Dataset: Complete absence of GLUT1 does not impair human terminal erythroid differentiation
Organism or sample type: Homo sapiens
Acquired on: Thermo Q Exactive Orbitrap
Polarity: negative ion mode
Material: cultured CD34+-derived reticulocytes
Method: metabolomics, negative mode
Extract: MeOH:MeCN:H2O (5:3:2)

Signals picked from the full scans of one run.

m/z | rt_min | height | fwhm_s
241.1440 | 2.03 | 1.9e5 | 2
223.1332 | 2.04 | 9.5e5 | 2
239.1283 | 2.04 | 7.1e5 | 2
195.1380 | 2.04 | 3.3e5 | 2
263.1649 | 2.04 | 2.1e5 | 2
249.1491 | 2.05 | 4.3e5 | 2
453.2706 | 2.05 | 3.4e5 | 7
227.1646 | 2.05 | 1.5e5 | 3
209.1538 | 2.06 | 1.2e6 | 2
311.2228 | 2.06 | 8.1e4 | 3
134.8932 | 2.07 | 9.0e5 | 2
371.0656 | 2.07 | 7.1e5 | 2
211.1331 | 2.07 | 3.8e5 | 2
136.8902 | 2.07 | 2.9e5 | 2
297.0469 | 2.07 | 2.0e5 | 2
167.0189 | 2.07 | 1.3e5 | 2
487.4183 | 2.07 | 9.1e4 | 2
157.1221 | 2.07 | 3.6e6 | 1
255.1960 | 2.07 | 9.6e4 | 7
194.0812 | 2.08 | 7.6e4 | 2
313.1575 | 2.08 | 3.5e5 | 2
205.1586 | 2.08 | 3.3e5 | 2
233.1903 | 2.08 | 1.6e5 | 2
217.1593 | 2.08 | 8.3e4 | 2
277.1803 | 2.09 | 2.2e8 | 2
377.1058 | 2.09 | 9.0e5 | 2
685.4532 | 2.09 | 4.7e5 | 2
365.1637 | 2.09 | 3.0e5 | 15
311.1679 | 2.09 | 2.1e5 | 2
836.5440 | 2.09 | 2.1e5 | 9
661.3624 | 2.09 | 1.4e5 | 2
607.4761 | 2.09 | 1.3e5 | 2
751.5744 | 2.09 | 1.1e5 | 2
194.9048 | 2.09 | 8.7e4 | 2
291.1598 | 2.09 | 7.9e4 | 2
810.5287 | 2.10 | 1.3e6 | 9
275.1651 | 2.10 | 6.1e5 | 1
419.1510 | 2.10 | 2.8e5 | 2
812.5393 | 2.10 | 2.5e5 | 9
325.1845 | 2.10 | 2.2e5 | 2
365.2642 | 2.10 | 2.1e5 | 2
577.3504 | 2.10 | 2.1e5 | 2
750.5434 | 2.10 | 1.9e5 | 2
901.5440 | 2.10 | 1.8e5 | 2
393.1006 | 2.10 | 1.6e5 | 2
265.1477 | 2.10 | 1.4e5 | 2
312.1488 | 2.10 | 1.4e5 | 1
817.5022 | 2.10 | 1.3e5 | 1
593.3245 | 2.10 | 1.3e5 | 2
583.3850 | 2.10 | 1.2e5 | 2
444.2443 | 2.10 | 1.1e5 | 2
367.2610 | 2.10 | 1.1e5 | 2
114.9325 | 2.10 | 1.0e5 | 8
748.5286 | 2.10 | 1.0e5 | 2
835.5328 | 2.10 | 9.7e4 | 2
608.4785 | 2.10 | 9.1e4 | 2
511.3581 | 2.10 | 7.6e4 | 2
136.8902 | 2.11 | 7.2e5 | 1
225.1490 | 2.11 | 2.9e5 | 2
135.8933 | 2.11 | 2.6e5 | 1
429.2128 | 2.11 | 2.5e5 | 1
132.8987 | 2.11 | 1.2e5 | 1
446.1700 | 2.11 | 1.1e5 | 5
137.8904 | 2.11 | 8.3e4 | 1
313.0781 | 2.12 | 2.5e7 | 2
91.0204 | 2.12 | 9.6e6 | 2
297.0467 | 2.12 | 5.8e6 | 2
298.0457 | 2.12 | 1.1e6 | 2
299.0435 | 2.12 | 7.8e5 | 2
74.9891 | 2.12 | 5.7e5 | 1
92.0200 | 2.12 | 4.6e5 | 1
316.0742 | 2.12 | 4.5e5 | 2
317.0712 | 2.12 | 1.6e5 | 2
263.1649 | 2.12 | 1.5e5 | 1
349.0548 | 2.12 | 1.5e5 | 2
289.1807 | 2.12 | 1.4e5 | 1
359.0836 | 2.12 | 1.1e5 | 1
300.0430 | 2.12 | 9.6e4 | 1
92.9997 | 2.12 | 8.8e4 | 1
149.0081 | 2.12 | 8.8e4 | 3
247.1698 | 2.12 | 1.1e5 | 2
231.1748 | 2.13 | 2.1e5 | 2
391.2872 | 2.13 | 8.8e4 | 3
227.1646 | 2.14 | 9.8e4 | 3
171.1378 | 2.15 | 2.4e6 | 2
329.1607 | 2.15 | 2.0e5 | 2
501.4340 | 2.15 | 1.4e5 | 2
375.1662 | 2.15 | 1.4e5 | 2
271.2277 | 2.16 | 2.9e5 | 2
295.2275 | 2.16 | 1.5e5 | 3
857.5184 | 2.16 | 7.5e4 | 2
500.2779 | 2.18 | 1.8e5 | 3
269.2120 | 2.18 | 3.0e5 | 3
273.1346 | 2.20 | 3.4e5 | 2
91.0204 | 2.20 | 1.5e5 | 2
319.1399 | 2.20 | 8.8e4 | 2
635.3355 | 2.20 | 8.4e4 | 2
599.3586 | 2.21 | 4.3e5 | 2
211.1696 | 2.21 | 8.7e4 | 2
233.1541 | 2.22 | 1.1e6 | 2
247.1699 | 2.22 | 7.5e4 | 2
185.1536 | 2.23 | 3.7e5 | 3
297.2432 | 2.23 | 1.2e5 | 4
74.9889 | 2.23 | 9.4e4 | 1
165.0396 | 2.23 | 6.0e7 | 2
149.0082 | 2.23 | 9.7e6 | 2
166.0392 | 2.23 | 6.0e6 | 2
150.0078 | 2.23 | 1.1e6 | 2
91.0204 | 2.23 | 2.4e5 | 3
433.1022 | 2.23 | 1.5e5 | 2
225.0613 | 2.23 | 1.3e5 | 1
169.0335 | 2.23 | 8.2e4 | 1
423.0737 | 2.24 | 3.4e5 | 2
387.0970 | 2.24 | 2.2e5 | 2
738.5077 | 2.24 | 7.6e5 | 14
764.5233 | 2.24 | 2.8e5 | 17
453.2706 | 2.25 | 5.3e5 | 30
539.3376 | 2.25 | 2.8e5 | 2
470.2606 | 2.25 | 1.5e5 | 23
408.2677 | 2.25 | 8.7e4 | 29
429.2128 | 2.26 | 2.6e5 | 3
335.1502 | 2.27 | 8.8e4 | 2
441.1950 | 2.28 | 1.4e5 | 2
495.1823 | 2.28 | 1.2e5 | 2
205.1589 | 2.28 | 3.7e6 | 2
250.1444 | 2.29 | 1.7e5 | 2
351.2025 | 2.29 | 9.1e5 | 16
89.0228 | 2.29 | 1.2e5 | 19
341.1737 | 2.29 | 9.2e4 | 20
375.2933 | 2.30 | 4.7e6 | 47
305.1971 | 2.30 | 2.0e6 | 16
365.2181 | 2.30 | 7.1e5 | 15
467.2861 | 2.30 | 3.6e5 | 31
449.2941 | 2.30 | 2.2e5 | 14
411.1693 | 2.30 | 1.4e5 | 16
307.1937 | 2.30 | 1.3e5 | 15
395.2436 | 2.30 | 1.2e5 | 2
377.2901 | 2.30 | 1.1e5 | 47
539.3378 | 2.31 | 1.4e5 | 2
299.2588 | 2.31 | 1.7e5 | 3
199.1694 | 2.32 | 2.5e6 | 2
529.4653 | 2.32 | 1.8e5 | 2
885.5494 | 2.33 | 1.9e6 | 3
429.2128 | 2.33 | 2.7e5 | 2
297.2432 | 2.33 | 2.6e5 | 2
377.2992 | 2.33 | 1.3e5 | 46
425.1850 | 2.33 | 1.3e5 | 13
617.4817 | 2.33 | 9.8e4 | 18
306.2007 | 2.33 | 2.6e5 | 16
293.1754 | 2.35 | 9.1e4 | 4
299.2013 | 2.36 | 2.5e5 | 2
225.1853 | 2.37 | 1.1e5 | 2
376.2965 | 2.37 | 1.1e6 | 47
443.2418 | 2.37 | 3.3e5 | 45
407.2650 | 2.37 | 3.1e5 | 34
391.3152 | 2.37 | 2.0e5 | 44
143.1064 | 2.37 | 1.6e5 | 7
114.9325 | 2.37 | 1.6e5 | 10
112.9840 | 2.37 | 1.1e5 | 13
575.1741 | 2.37 | 9.5e4 | 2
91.0202 | 2.37 | 8.8e4 | 2
561.1583 | 2.38 | 1.2e5 | 2
239.0590 | 2.39 | 1.9e7 | 2
223.0276 | 2.39 | 1.5e7 | 1
165.0396 | 2.39 | 9.7e6 | 1
240.0580 | 2.39 | 2.5e6 | 2
224.0269 | 2.39 | 2.0e6 | 1
149.0082 | 2.39 | 1.7e6 | 1
166.0392 | 2.39 | 9.5e5 | 1
429.2128 | 2.39 | 4.2e5 | 3
497.0923 | 2.39 | 3.0e5 | 2
91.0205 | 2.39 | 2.3e5 | 1
150.0078 | 2.39 | 1.7e5 | 1
507.1209 | 2.39 | 1.5e5 | 2
74.9892 | 2.39 | 1.5e5 | 1
313.2171 | 2.40 | 7.7e4 | 1
213.1852 | 2.42 | 3.5e5 | 2
143.1063 | 2.42 | 1.2e5 | 2
771.5180 | 2.42 | 7.9e4 | 4
655.4211 | 2.43 | 3.3e6 | 2
691.3979 | 2.43 | 5.8e5 | 2
718.4170 | 2.43 | 2.6e5 | 2
701.4267 | 2.43 | 1.2e5 | 2
653.4056 | 2.44 | 8.7e4 | 2
171.1015 | 2.47 | 1.6e5 | 3
347.2589 | 2.47 | 1.3e5 | 2
327.2327 | 2.47 | 8.9e4 | 2
559.3455 | 2.49 | 2.2e5 | 2
577.3563 | 2.49 | 1.5e5 | 2
528.3090 | 2.49 | 1.1e5 | 4
613.3330 | 2.49 | 1.1e5 | 2
887.5645 | 2.50 | 9.0e4 | 6
371.2913 | 2.52 | 1.5e5 | 2
445.2384 | 2.52 | 1.2e5 | 39
385.3070 | 2.52 | 1.1e5 | 2
227.2010 | 2.56 | 2.6e6 | 2
303.2327 | 2.56 | 1.1e6 | 2
557.4966 | 2.56 | 1.4e5 | 2
762.5076 | 2.58 | 7.8e4 | 27
329.2485 | 2.58 | 1.2e5 | 2
254.2203 | 2.61 | 1.0e5 | 4
253.2169 | 2.63 | 6.2e5 | 4
507.3474 | 2.63 | 4.2e5 | 2
239.0592 | 2.66 | 2.6e6 | 2
279.2326 | 2.66 | 2.1e6 | 2
223.0277 | 2.66 | 1.9e6 | 2
313.0783 | 2.66 | 8.2e5 | 2
240.0580 | 2.66 | 3.3e5 | 2
91.0204 | 2.66 | 3.2e5 | 2
224.0272 | 2.66 | 2.3e5 | 2
297.0468 | 2.66 | 1.8e5 | 2
314.0774 | 2.66 | 1.6e5 | 2
315.0749 | 2.66 | 1.2e5 | 2
581.1400 | 2.66 | 1.1e5 | 2
571.1111 | 2.66 | 9.9e4 | 2
311.2954 | 2.66 | 7.8e4 | 4
688.5810 | 2.67 | 2.6e5 | 23
452.2781 | 2.67 | 1.3e5 | 4
329.2484 | 2.67 | 1.0e5 | 2
149.0082 | 2.67 | 1.0e5 | 3
747.5662 | 2.67 | 7.4e4 | 22
766.5389 | 2.67 | 3.8e5 | 22
747.5177 | 2.67 | 1.2e5 | 3
568.3616 | 2.71 | 1.4e5 | 10
723.5165 | 2.71 | 7.5e4 | 15
89.0228 | 2.72 | 1.4e5 | 33
241.2168 | 2.73 | 1.4e6 | 2
305.2484 | 2.73 | 2.9e5 | 2
582.3774 | 2.73 | 1.0e5 | 11
687.5782 | 2.77 | 5.4e5 | 22
722.5129 | 2.77 | 1.8e5 | 17
521.3910 | 2.77 | 7.5e4 | 44
703.5978 | 2.77 | 7.4e4 | 23
389.3090 | 2.81 | 7.6e6 | 45
519.3900 | 2.81 | 1.1e6 | 44
533.4058 | 2.81 | 9.8e5 | 26
473.3846 | 2.81 | 4.5e5 | 27
701.5939 | 2.81 | 4.4e5 | 23
714.5079 | 2.81 | 1.3e5 | 15
740.5231 | 2.81 | 1.3e5 | 14
641.5723 | 2.81 | 9.7e4 | 23
417.3404 | 2.81 | 9.0e4 | 59
826.5603 | 2.81 | 8.9e4 | 13
593.3723 | 2.81 | 8.4e4 | 13
802.5604 | 2.81 | 7.7e4 | 22
535.4070 | 2.81 | 7.7e4 | 26
331.2640 | 2.83 | 3.9e5 | 2
267.2327 | 2.83 | 2.0e5 | 2
242.1757 | 2.90 | 7.5e4 | 2
134.8932 | 2.92 | 4.6e6 | 15
136.8902 | 2.92 | 1.5e6 | 10
135.8934 | 2.92 | 5.4e5 | 10
485.2722 | 2.92 | 2.5e5 | 4
132.8988 | 2.92 | 2.5e5 | 13
137.8904 | 2.92 | 1.8e5 | 12
311.1685 | 2.92 | 1.6e5 | 50
325.1841 | 2.92 | 1.3e5 | 50
255.2325 | 2.94 | 1.9e7 | 2
585.5280 | 2.94 | 4.0e5 | 2
355.1580 | 2.94 | 2.8e5 | 3
677.5493 | 2.96 | 9.8e5 | 5
429.2129 | 2.96 | 3.0e5 | 6
587.3388 | 2.96 | 2.2e5 | 6
704.5685 | 2.96 | 1.2e5 | 7
281.2483 | 2.98 | 2.5e6 | 2
118.9254 | 3.01 | 8.8e4 | 22
381.2285 | 3.05 | 1.4e5 | 2
118.9254 | 3.05 | 8.9e4 | 3
427.2337 | 3.05 | 7.7e4 | 2
91.0204 | 3.06 | 7.7e4 | 3
269.2484 | 3.10 | 5.7e5 | 3
269.2484 | 3.17 | 7.2e5 | 2
365.2645 | 3.19 | 6.2e5 | 42
429.2130 | 3.27 | 1.3e5 | 2
367.2614 | 3.30 | 2.4e5 | 41
265.1477 | 3.43 | 1.7e5 | 45
118.9254 | 3.43 | 1.2e5 | 24
429.2130 | 3.43 | 9.6e4 | 3
283.2639 | 3.47 | 1.6e7 | 3
613.5594 | 3.47 | 2.7e5 | 2
379.2521 | 3.47 | 9.0e4 | 2
132.8664 | 3.56 | 1.5e5 | 15
134.8636 | 3.57 | 9.0e4 | 7
341.1738 | 3.58 | 2.1e5 | 19
951.5756 | 3.64 | 6.2e5 | 3
915.5990 | 3.65 | 5.1e5 | 3
118.9254 | 3.67 | 2.4e5 | 12
305.1972 | 3.67 | 7.9e5 | 7
165.0397 | 3.67 | 4.1e5 | 11
365.2183 | 3.67 | 2.7e5 | 7
512.3609 | 3.67 | 1.5e5 | 23
221.1209 | 3.67 | 8.5e4 | 13
533.4058 | 3.68 | 1.2e6 | 6
158.9379 | 3.68 | 7.6e5 | 44
239.0772 | 3.68 | 3.5e5 | 19
533.3517 | 3.68 | 1.5e5 | 6
166.9925 | 3.68 | 1.2e5 | 58
128.0087 | 3.68 | 1.2e5 | 6
449.2942 | 3.68 | 1.2e5 | 7
365.1639 | 3.68 | 1.0e5 | 6
535.4074 | 3.68 | 9.2e4 | 6
171.1379 | 3.68 | 9.2e4 | 13
417.3404 | 3.68 | 8.5e4 | 7
87.0071 | 3.68 | 1.3e5 | 8
116.9270 | 3.69 | 1.3e7 | 12
117.9272 | 3.69 | 1.3e6 | 12
509.3613 | 3.69 | 1.3e6 | 23
114.9326 | 3.69 | 6.8e5 | 12
473.3847 | 3.69 | 5.9e5 | 6
83.0235 | 3.69 | 4.2e5 | 21
641.5724 | 3.69 | 1.9e5 | 5
351.2027 | 3.69 | 1.8e5 | 8
617.4818 | 3.69 | 1.4e5 | 6
99.9241 | 3.69 | 1.3e5 | 16
593.3724 | 3.69 | 1.2e5 | 6
677.5495 | 3.70 | 9.0e5 | 6
701.5940 | 3.70 | 6.9e5 | 5
534.4086 | 3.70 | 4.3e5 | 7
816.5316 | 3.70 | 2.2e5 | 5
710.4706 | 3.70 | 2.0e5 | 3
443.2419 | 3.70 | 1.7e5 | 8
737.5374 | 3.70 | 1.5e5 | 6
587.3390 | 3.70 | 1.3e5 | 6
792.5270 | 3.70 | 1.2e5 | 5
723.4782 | 3.70 | 1.1e5 | 3
579.3572 | 3.70 | 9.4e4 | 5
519.3902 | 3.70 | 8.5e5 | 6
687.5782 | 3.70 | 6.7e5 | 4
766.5393 | 3.70 | 5.6e5 | 4
750.5441 | 3.70 | 4.8e5 | 4
748.5284 | 3.70 | 3.7e5 | 4
716.5235 | 3.70 | 3.4e5 | 4
698.4697 | 3.70 | 2.4e5 | 3
697.4629 | 3.70 | 2.1e5 | 2
685.4623 | 3.70 | 2.0e5 | 3
816.5757 | 3.70 | 1.8e5 | 5
738.5078 | 3.70 | 1.6e5 | 3
764.5232 | 3.70 | 1.3e5 | 4
776.5595 | 3.70 | 1.3e5 | 4
774.5446 | 3.70 | 1.3e5 | 4
684.4557 | 3.70 | 1.2e5 | 3
722.5130 | 3.70 | 1.1e5 | 3
740.5220 | 3.70 | 8.8e4 | 4
714.5084 | 3.70 | 8.7e4 | 4
742.5388 | 3.70 | 8.5e4 | 4
671.4470 | 3.70 | 7.4e4 | 3
810.5290 | 3.71 | 1.2e6 | 3
826.5604 | 3.71 | 3.9e5 | 3
840.5758 | 3.71 | 3.4e5 | 4
480.3093 | 3.71 | 3.0e5 | 3
747.5661 | 3.71 | 2.8e5 | 3
802.5604 | 3.71 | 2.5e5 | 3
838.5597 | 3.71 | 2.1e5 | 3
836.5445 | 3.71 | 2.1e5 | 3
275.0542 | 3.71 | 1.8e5 | 11
159.9381 | 3.71 | 1.7e5 | 12
237.0911 | 3.71 | 1.6e5 | 3
121.0280 | 3.71 | 1.5e5 | 18
88.0024 | 3.71 | 1.3e5 | 5
834.5283 | 3.71 | 1.1e5 | 3
792.5573 | 3.71 | 9.2e4 | 3
808.5141 | 3.71 | 8.9e4 | 3
128.0339 | 3.72 | 3.4e5 | 3
160.9343 | 3.72 | 3.2e5 | 3
134.8932 | 3.72 | 5.0e6 | 6
136.8903 | 3.72 | 1.6e6 | 4
135.8934 | 3.72 | 5.8e5 | 6
132.8988 | 3.72 | 2.7e5 | 4
137.8905 | 3.72 | 1.8e5 | 4
161.9124 | 3.72 | 8.2e4 | 5
761.5815 | 3.73 | 2.4e5 | 5
154.9644 | 3.73 | 1.4e5 | 2
377.0854 | 3.73 | 9.0e4 | 2
145.0313 | 3.74 | 1.4e5 | 6
173.0808 | 3.74 | 1.3e5 | 2
197.0599 | 3.74 | 1.2e5 | 12
187.0966 | 3.74 | 1.1e5 | 2
159.0651 | 3.74 | 8.8e4 | 4
215.0092 | 3.74 | 4.9e5 | 7
157.1222 | 3.74 | 4.4e5 | 12
201.0247 | 3.74 | 4.1e5 | 2
126.9999 | 3.74 | 3.7e5 | 2
217.0024 | 3.74 | 2.7e5 | 2
112.9841 | 3.74 | 2.4e5 | 2
134.0458 | 3.74 | 2.3e5 | 9
208.9339 | 3.74 | 2.3e5 | 2
143.1064 | 3.74 | 2.1e5 | 10
187.0089 | 3.74 | 2.1e5 | 2
146.0235 | 3.74 | 2.1e5 | 7
129.0907 | 3.74 | 2.0e5 | 8
146.9647 | 3.74 | 1.9e5 | 2
117.0178 | 3.74 | 1.8e5 | 3
202.9866 | 3.74 | 1.8e5 | 2
234.9754 | 3.74 | 1.6e5 | 2
92.9264 | 3.74 | 1.6e5 | 3
145.0493 | 3.74 | 1.5e5 | 2
232.9242 | 3.74 | 1.2e5 | 2
313.0784 | 3.74 | 1.2e5 | 12
119.9455 | 3.74 | 1.2e5 | 2
210.9305 | 3.74 | 1.2e5 | 2
